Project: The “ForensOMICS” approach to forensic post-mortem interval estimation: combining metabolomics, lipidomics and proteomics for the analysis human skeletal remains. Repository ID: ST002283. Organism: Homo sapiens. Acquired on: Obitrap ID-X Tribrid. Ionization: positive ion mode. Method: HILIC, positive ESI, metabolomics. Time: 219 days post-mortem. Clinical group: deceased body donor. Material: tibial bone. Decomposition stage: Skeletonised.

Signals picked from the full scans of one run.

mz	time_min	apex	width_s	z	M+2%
181.3784	2.06	2.0e5	4	-	-
216.1949	2.06	1.9e5	6	-	-
187.0070	2.06	1.8e5	2	-	-
513.6988	2.06	1.6e5	5	-	-
344.2269	2.06	1.1e5	6	-	-
948.7159	2.10	2.2e5	7	-	-
245.1274	2.10	1.9e5	3	-	-
780.0108	2.10	1.8e5	5	-	-
491.3729	2.11	1.7e5	3	-	-
327.0068	2.12	1.6e5	7	-	-
556.9059	2.12	1.2e5	3	-	-
483.3749	2.13	1.9e5	7	-	-
573.0690	2.13	1.9e5	4	-	-
872.1139	2.13	1.9e5	4	-	-
515.3630	2.14	2.3e5	3	-	-
530.0385	2.14	2.1e5	4	-	-
622.9436	2.14	2.0e5	5	-	-
145.0755	2.14	7.2e4	4	-	-
243.1193	2.15	1.5e5	3	-	-
193.1426	2.17	1.5e5	6	-	-
172.1325	2.17	1.4e5	5	-	-
198.1482	2.18	2.2e5	3	-	-
644.4558	2.18	2.1e5	4	-	-
283.1506	2.18	2.0e5	3	-	-
367.2090	2.18	9.5e4	3	-	-
535.9004	2.19	2.3e5	3	-	-
544.3794	2.19	2.1e5	4	3	-
666.9709	2.19	2.1e5	3	-	-
829.5643	2.19	2.1e5	3	2	-
643.4041	2.19	2.0e5	3	-	-
688.4818	2.19	1.9e5	6	-	-
281.1949	2.19	1.9e5	3	-	-
580.4281	2.19	1.7e5	4	-	-
630.4407	2.19	1.6e5	4	-	-
559.0542	2.19	1.5e5	2	-	-
592.0754	2.19	1.4e5	5	-	-
100.1818	2.19	1.4e5	3	-	-
100.1798	2.19	1.4e5	3	-	-
100.2375	2.19	1.2e5	3	-	-
559.7232	2.19	1.2e5	7	-	-
616.0932	2.19	1.1e5	6	1	-
100.2356	2.19	1.0e5	3	-	-
102.6258	2.19	1.0e5	3	-	-
103.0749	2.19	9.5e4	3	-	-
102.6815	2.19	9.2e4	3	-	-
100.2914	2.19	8.9e4	2	-	-
102.6834	2.19	8.3e4	3	-	-
100.2931	2.19	8.0e4	2	-	-
102.6277	2.19	7.9e4	3	-	-
295.1515	2.19	7.6e4	5	-	-
120.0551	2.19	6.5e4	2	-	-
102.7376	2.19	5.4e4	4	-	-
267.1561	2.20	7.1e4	5	-	-
368.4242	2.20	6.2e4	2	-	-
744.5812	2.21	9.1e4	13	-	-
494.8100	2.22	1.8e5	3	-	-
577.3996	2.22	1.6e5	6	-	-
616.4275	2.22	1.4e5	6	-	-
688.9832	2.22	1.3e5	6	-	-
652.9549	2.22	1.1e5	4	-	-
203.0806	2.24	7.6e4	7	-	-
187.1256	2.24	5.4e4	10	-	-
710.9968	2.24	1.4e5	5	-	-
573.7299	2.24	1.3e5	6	-	-
284.3301	2.24	1.2e5	3	-	-
342.3722	2.24	9.3e4	3	-	-
852.0798	2.24	8.6e4	6	-	-
599.8793	2.24	7.9e4	4	-	-
472.2736	2.24	7.7e4	3	-	-
298.1849	2.24	7.6e4	3	-	-
296.1270	2.24	7.4e4	5	-	-
314.2162	2.24	5.7e4	4	-	-
105.1293	2.24	3.2e4	6	-	-
105.0738	2.24	2.9e4	3	-	-
630.7676	2.25	2.1e5	2	-	-
638.1154	2.25	1.9e5	7	-	-
329.0039	2.25	1.5e5	9	-	-
245.1350	2.25	1.2e5	3	-	-
606.7503	2.25	8.7e4	9	-	-
186.1117	2.25	8.3e4	3	-	-
280.0594	2.25	7.4e4	6	-	-
302.0412	2.25	7.3e4	3	-	-
646.1158	2.25	7.2e4	9	-	-
729.5895	2.25	6.5e4	9	-	-
425.3101	2.25	4.6e4	24	-	-
256.2990	2.26	1.3e5	3	-	-
358.2428	2.26	9.8e4	4	-	-
674.4659	2.26	9.2e4	5	2	-
270.3146	2.26	7.1e4	3	-	-
732.5085	2.27	1.8e5	5	2	-
217.2072	2.27	1.5e5	3	-	-
286.3093	2.27	8.9e4	3	-	-
851.5792	2.27	8.3e4	6	-	-
267.1792	2.28	1.6e5	6	-	-
201.1089	2.28	1.5e5	4	-	-
755.0227	2.28	1.2e5	6	-	-
393.2090	2.28	6.8e4	5	-	-
312.3250	2.28	6.6e4	3	-	-
349.1824	2.28	5.3e4	5	-	-
667.1315	2.29	2.4e5	8	-	-
